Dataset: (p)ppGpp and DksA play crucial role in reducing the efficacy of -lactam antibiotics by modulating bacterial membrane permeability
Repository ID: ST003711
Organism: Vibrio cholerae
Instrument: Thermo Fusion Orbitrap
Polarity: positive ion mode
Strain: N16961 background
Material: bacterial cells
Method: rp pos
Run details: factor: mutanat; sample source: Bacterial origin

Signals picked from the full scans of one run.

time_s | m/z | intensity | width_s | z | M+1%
421 | 201.1122 | 4.0e3 | 21 | - | -
423 | 157.0859 | 1.1e4 | 325 | - | -
423 | 134.0380 | 5.4e3 | 37 | - | -
423 | 198.0373 | 4.9e3 | 35 | - | -
425 | 593.1578 | 1.1e4 | 300 | - | -
425 | 267.2320 | 6.0e3 | 39 | - | -
425 | 280.0968 | 5.6e3 | 57 | - | -
425 | 212.0530 | 5.6e3 | 108 | - | -
425 | 235.2462 | 4.5e3 | 34 | - | -
426 | 289.1622 | 4.2e4 | 5 | - | -
426 | 478.1462 | 1.3e4 | 261 | - | -
426 | 333.3000 | 1.1e4 | 310 | - | -
426 | 91.0391 | 1.1e4 | 241 | - | -
426 | 82.9450 | 6.1e3 | 73 | - | -
426 | 136.0757 | 6.0e3 | 32 | - | -
426 | 234.9462 | 5.5e3 | 18 | - | -
426 | 118.0945 | 5.2e3 | 30 | - | -
428 | 362.2414 | 4.3e4 | 7 | - | -
428 | 209.1148 | 1.8e4 | 14 | - | -
428 | 169.1223 | 1.7e4 | 229 | - | -
428 | 167.0680 | 8.9e3 | 44 | - | -
428 | 342.2387 | 8.8e3 | 16 | - | -
428 | 86.0602 | 8.5e3 | 376 | - | -
428 | 152.9693 | 6.5e3 | 18 | - | -
428 | 176.9845 | 6.1e3 | 32 | - | -
428 | 117.1023 | 6.1e3 | 39 | - | -
428 | 164.1363 | 5.9e3 | 39 | - | -
428 | 131.0704 | 5.8e3 | 44 | - | -
428 | 163.0754 | 5.5e3 | 14 | - | -
428 | 172.1414 | 5.4e3 | 39 | - | -
428 | 243.1956 | 5.2e3 | 37 | - | -
428 | 225.1477 | 4.6e3 | 35 | - | -
428 | 220.1777 | 4.5e3 | 16 | - | -
430 | 155.0679 | 1.6e4 | 264 | - | -
430 | 143.9969 | 6.3e3 | 114 | - | -
430 | 207.1591 | 5.8e3 | 53 | - | -
430 | 145.0496 | 5.3e3 | 39 | - | -
430 | 251.2007 | 4.9e3 | 64 | - | -
430 | 237.1460 | 4.5e3 | 11 | - | -
430 | 256.0792 | 4.3e3 | 23 | - | -
430 | 139.0503 | 4.3e3 | 16 | - | -
430 | 279.2724 | 4.3e3 | 16 | - | -
432 | 127.0755 | 3.2e4 | 76 | - | -
432 | 573.7933 | 2.8e4 | 5 | - | -
432 | 187.0965 | 7.1e3 | 220 | - | -
432 | 413.2760 | 7.0e3 | 12 | - | -
432 | 150.0059 | 6.6e3 | 183 | - | -
432 | 394.3470 | 6.6e3 | 170 | - | -
432 | 145.0860 | 6.3e3 | 30 | - | -
432 | 399.2602 | 6.0e3 | 9 | - | -
432 | 137.0595 | 5.7e3 | 12 | - | -
432 | 255.1955 | 5.3e3 | 14 | - | -
432 | 103.0061 | 5.2e3 | 37 | - | -
432 | 218.1832 | 4.7e3 | 16 | - | -
432 | 303.2017 | 4.5e3 | 12 | - | -
432 | 112.0758 | 4.5e3 | 20 | - | -
432 | 102.0093 | 4.5e3 | 14 | - | -
432 | 257.1359 | 4.3e3 | 12 | - | -
433 | 318.1813 | 3.1e4 | 7 | - | -
433 | 151.0746 | 6.5e3 | 18 | - | -
433 | 159.1380 | 5.2e3 | 35 | - | -
433 | 165.1387 | 4.8e3 | 14 | - | -
433 | 273.2062 | 4.4e3 | 20 | - | -
435 | 167.1067 | 2.0e4 | 209 | - | -
435 | 235.0941 | 1.4e4 | 11 | - | -
435 | 185.0808 | 1.4e4 | 25 | - | -
435 | 171.1016 | 1.2e4 | 51 | - | -
435 | 128.1071 | 6.5e3 | 92 | - | -
435 | 235.1905 | 4.6e3 | 34 | - | -
435 | 158.0812 | 4.1e3 | 14 | - | -
437 | 279.1704 | 4.2e4 | 9 | - | -
437 | 415.2540 | 3.7e4 | 7 | - | -
437 | 437.2359 | 3.6e4 | 7 | - | -
437 | 148.9758 | 2.3e4 | 25 | - | -
437 | 79.0544 | 7.1e3 | 209 | - | -
439 | 380.1817 | 3.5e4 | 9 | - | -
439 | 528.3030 | 2.8e4 | 7 | - | -
439 | 244.0945 | 8.2e3 | 20 | - | -
439 | 226.1591 | 5.5e3 | 7 | - | -
439 | 311.2557 | 4.6e3 | 44 | - | -
441 | 271.1694 | 7.4e3 | 11 | - | -
441 | 299.1264 | 6.1e3 | 60 | - | -
441 | 122.0894 | 3.5e3 | 14 | - | -
442 | 205.0859 | 1.4e4 | 34 | - | -
442 | 215.1642 | 1.4e4 | 401 | - | -
442 | 215.1432 | 7.3e3 | 12 | - | -
442 | 81.0530 | 6.7e3 | 135 | - | -
442 | 469.0992 | 6.3e3 | 20 | - | -
442 | 717.0223 | 4.6e3 | 7 | - | -
442 | 144.1101 | 4.1e3 | 12 | - | -
444 | 486.2926 | 2.5e4 | 5 | - | -
444 | 270.0973 | 7.0e3 | 9 | - | -
444 | 137.0296 | 6.0e3 | 44 | - | -
444 | 137.0596 | 5.3e3 | 21 | - | -
444 | 179.1051 | 4.8e3 | 35 | - | -
444 | 305.2518 | 4.2e3 | 18 | - | -
444 | 250.2014 | 4.2e3 | 11 | - | -
446 | 359.2289 | 2.0e4 | 18 | - | -
446 | 431.2501 | 1.3e4 | 16 | - | -
446 | 225.1122 | 7.3e3 | 12 | - | -
446 | 520.1394 | 6.6e3 | 44 | - | -
446 | 216.1288 | 5.9e3 | 94 | - | -
446 | 247.0941 | 5.8e3 | 11 | - | -
446 | 129.0542 | 5.4e3 | 12 | - | -
446 | 313.1987 | 4.9e3 | 27 | - | -
446 | 153.0064 | 4.9e3 | 44 | - | -
446 | 393.2977 | 4.8e3 | 20 | - | -
446 | 181.0860 | 4.4e3 | 23 | - | -
448 | 714.8576 | 4.0e4 | 5 | 2 | 84
448 | 332.2181 | 1.4e4 | 5 | - | -
448 | 195.0649 | 7.4e3 | 9 | - | -
448 | 279.1204 | 6.0e3 | 37 | - | -
448 | 280.0968 | 5.6e3 | 23 | - | -
448 | 195.1016 | 5.3e3 | 12 | - | -
448 | 277.0959 | 4.6e3 | 16 | - | -
449 | 141.0910 | 1.6e4 | 59 | - | -
449 | 136.0758 | 7.4e3 | 44 | - | -
449 | 237.1853 | 4.8e3 | 18 | - | -
451 | 302.2075 | 1.8e4 | 9 | - | -
451 | 217.0472 | 1.7e4 | 11 | - | -
451 | 213.0734 | 1.5e4 | 18 | - | -
451 | 334.7264 | 1.2e4 | 11 | - | -
451 | 182.0812 | 1.2e4 | 14 | - | -
451 | 513.3194 | 1.2e4 | 12 | - | -
451 | 253.2526 | 7.1e3 | 20 | - | -
451 | 151.0751 | 6.7e3 | 23 | - | -
451 | 144.1020 | 5.5e3 | 39 | - | -
451 | 149.0962 | 4.9e3 | 16 | - | -
451 | 142.9493 | 4.8e3 | 44 | - | -
451 | 225.1477 | 4.7e3 | 9 | - | -
453 | 445.2659 | 1.7e4 | 12 | - | -
453 | 171.1015 | 1.1e4 | 11 | - | -
453 | 209.1900 | 9.5e3 | 442 | - | -
453 | 288.2251 | 8.3e3 | 286 | - | -
453 | 153.0071 | 5.4e3 | 9 | - | -
455 | 572.3292 | 2.4e4 | 7 | - | -
455 | 191.0679 | 9.9e3 | 16 | - | -
455 | 222.1125 | 3.9e3 | 16 | - | -
457 | 425.2759 | 2.7e4 | 7 | - | -
457 | 169.0859 | 1.2e4 | 76 | - | -
457 | 129.0544 | 5.8e3 | 18 | - | -
457 | 195.0649 | 5.2e3 | 7 | - | -
457 | 152.0165 | 4.8e3 | 21 | - | -
458 | 520.3330 | 4.2e4 | 7 | - | -
458 | 153.0911 | 2.1e4 | 46 | - | -
458 | 177.0071 | 7.4e3 | 181 | - | -
458 | 208.1777 | 7.3e3 | 176 | - | -
458 | 175.0730 | 7.2e3 | 21 | - | -
458 | 277.1048 | 6.7e3 | 7 | - | -
458 | 594.1584 | 4.7e3 | 21 | - | -
458 | 158.0126 | 4.5e3 | 16 | - | -
460 | 525.2882 | 3.6e4 | 7 | - | -
460 | 231.1704 | 1.7e4 | 7 | - | -
460 | 321.1309 | 1.4e4 | 7 | - | -
460 | 281.2476 | 6.6e3 | 43 | - | -
460 | 133.9593 | 4.2e3 | 7 | - | -
462 | 141.0659 | 5.7e3 | 41 | - | -
462 | 142.9491 | 5.4e3 | 12 | - | -
462 | 393.2976 | 5.4e3 | 14 | - | -
462 | 139.0503 | 5.0e3 | 25 | - | -
462 | 145.1224 | 4.7e3 | 21 | - | -
462 | 225.1115 | 4.3e3 | 16 | - | -
464 | 162.9914 | 4.3e4 | 105 | - | -
464 | 148.9758 | 2.2e4 | 21 | - | -
464 | 141.0910 | 1.8e4 | 16 | - | -
464 | 277.2651 | 1.2e4 | 197 | - | -
464 | 151.0753 | 7.5e3 | 18 | - | -
464 | 199.0965 | 7.4e3 | 35 | - | -
464 | 469.0992 | 6.7e3 | 32 | - | -
465 | 197.0785 | 3.4e4 | 7 | - | -
465 | 457.2482 | 9.8e3 | 11 | - | -
465 | 256.0792 | 6.8e3 | 27 | - | -
465 | 189.1122 | 6.5e3 | 11 | - | -
465 | 223.0949 | 5.9e3 | 30 | - | -
465 | 163.1118 | 5.5e3 | 34 | - | -
465 | 161.0961 | 4.7e3 | 7 | - | -
465 | 365.1054 | 4.5e3 | 25 | - | -
467 | 183.0628 | 3.8e4 | 9 | - | -
467 | 564.3591 | 3.7e4 | 5 | - | -
467 | 442.2783 | 3.6e4 | 5 | 3 | 79
467 | 569.3144 | 3.5e4 | 5 | - | -
467 | 394.1975 | 3.0e4 | 7 | - | -
467 | 427.2918 | 2.0e4 | 9 | - | -
467 | 203.1279 | 7.9e3 | 34 | - | -
467 | 108.0809 | 4.6e3 | 11 | - | -
469 | 134.0380 | 6.6e3 | 25 | - | -
471 | 177.1122 | 3.4e4 | 11 | - | -
471 | 131.1068 | 1.2e4 | 11 | - | -
471 | 205.0119 | 1.0e4 | 138 | - | -
471 | 118.0686 | 8.9e3 | 257 | - | -
471 | 421.3223 | 8.1e3 | 342 | - | -
471 | 221.0785 | 6.2e3 | 20 | - | -
471 | 179.1057 | 5.6e3 | 39 | - | -
473 | 218.0280 | 1.3e4 | 20 | - | -
473 | 473.2968 | 9.3e3 | 9 | - | -
473 | 194.1387 | 7.4e3 | 7 | - | -
473 | 126.0550 | 6.1e3 | 14 | - | -
473 | 392.2878 | 4.4e3 | 39 | - | -
474 | 193.0836 | 2.2e4 | 9 | - | -
474 | 195.0628 | 2.0e4 | 9 | - | -
